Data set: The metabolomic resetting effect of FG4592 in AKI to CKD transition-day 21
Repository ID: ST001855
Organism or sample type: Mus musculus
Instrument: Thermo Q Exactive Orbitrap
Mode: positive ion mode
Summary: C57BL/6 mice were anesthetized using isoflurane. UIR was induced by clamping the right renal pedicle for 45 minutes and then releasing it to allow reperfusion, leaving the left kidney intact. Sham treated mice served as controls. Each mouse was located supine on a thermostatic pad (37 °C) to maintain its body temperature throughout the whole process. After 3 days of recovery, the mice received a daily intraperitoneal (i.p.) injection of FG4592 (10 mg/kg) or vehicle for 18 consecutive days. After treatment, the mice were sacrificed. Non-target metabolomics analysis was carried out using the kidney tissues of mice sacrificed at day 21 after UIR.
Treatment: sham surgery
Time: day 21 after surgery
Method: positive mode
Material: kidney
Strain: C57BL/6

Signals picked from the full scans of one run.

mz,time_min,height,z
417.3,10.30,3.3e5,-
137.0,10.33,2.6e6,-
144.1,10.33,1.2e6,-
129.1,10.33,9.5e5,-
144.1,10.33,8.0e5,-
349.2,10.35,5.3e6,-
366.2,10.35,3.7e6,-
132.1,10.35,3.5e6,-
133.1,10.35,2.5e6,1
200.0,10.35,1.1e6,-
181.1,10.35,7.3e5,-
194.1,10.35,6.5e5,1
163.1,10.35,3.0e5,-
237.2,10.35,2.9e5,-
300.1,10.38,3.6e6,1
136.1,10.38,1.2e6,-
171.1,10.38,7.3e5,-
504.3,10.38,4.8e5,-
181.1,10.38,4.7e5,-
141.1,10.38,4.0e5,-
128.1,10.38,3.8e5,-
187.1,10.38,3.6e5,-
119.1,10.38,3.5e5,-
174.1,10.38,3.4e5,-
119.1,10.38,3.0e5,-
123.0,10.38,3.0e5,-
172.2,10.38,2.5e5,-
155.0,10.40,5.0e6,-
177.1,10.40,4.1e6,1
132.1,10.40,2.9e6,-
205.1,10.40,2.4e6,-
199.2,10.40,1.4e6,-
111.1,10.40,1.3e6,-
120.1,10.40,6.9e5,-
368.2,10.42,5.2e5,-
151.1,10.42,5.0e5,-
89.5,10.42,4.9e5,-
256.3,10.42,2.9e5,-
136.1,10.45,1.3e6,-
138.1,10.45,4.0e5,-
174.1,10.45,2.9e5,-
128.1,10.47,1.1e6,-
129.1,10.47,9.7e5,-
141.1,10.47,4.1e5,-
157.1,10.47,3.6e5,-
232.2,10.50,4.9e5,-
798.7,10.50,2.6e5,-
99.1,10.50,2.3e5,-
112.0,10.52,7.1e5,-
224.1,10.52,5.8e5,1
169.1,10.52,2.8e5,-
237.1,10.52,2.5e5,-
101.1,10.55,2.0e6,-
200.1,10.55,6.0e5,-
139.1,10.55,3.3e5,-
878.6,10.55,2.8e5,-
133.1,10.55,2.5e5,-
200.0,10.55,2.5e5,-
878.9,10.55,2.4e5,-
152.0,10.57,3.9e5,-
187.1,10.57,3.6e5,-
169.1,10.57,3.1e5,-
798.8,10.57,2.9e5,-
879.0,10.57,2.9e5,-
798.9,10.57,2.8e5,-
164.1,10.57,2.5e5,-
107.1,10.60,5.3e5,-
186.2,10.60,4.8e5,-
128.1,10.60,3.3e5,-
119.1,10.60,3.1e5,-
173.0,10.60,3.0e5,-
154.1,10.60,2.6e5,-
799.1,10.60,2.5e5,-
132.1,10.62,3.2e6,-
144.1,10.62,9.0e5,-
120.1,10.62,8.2e5,-
141.1,10.62,4.0e5,-
267.1,10.62,2.6e5,-
130.5,10.62,2.4e5,-
166.1,10.65,1.3e6,1
176.1,10.65,1.2e6,1
200.1,10.65,1.1e6,-
101.1,10.65,7.2e5,-
151.1,10.65,6.2e5,1
89.5,10.65,5.4e5,-
636.4,10.65,4.4e5,-
206.1,10.65,3.1e5,-
799.0,10.65,3.0e5,-
799.0,10.65,2.9e5,-
155.1,10.65,2.4e5,-
99.1,10.65,2.4e5,-
132.1,10.67,3.2e6,-
353.2,10.67,2.1e6,-
393.2,10.67,8.4e5,-
129.1,10.67,7.7e5,-
292.2,10.67,4.6e5,-
324.2,10.67,4.5e5,-
141.1,10.67,3.9e5,-
335.2,10.67,3.3e5,-
169.1,10.67,2.4e5,-
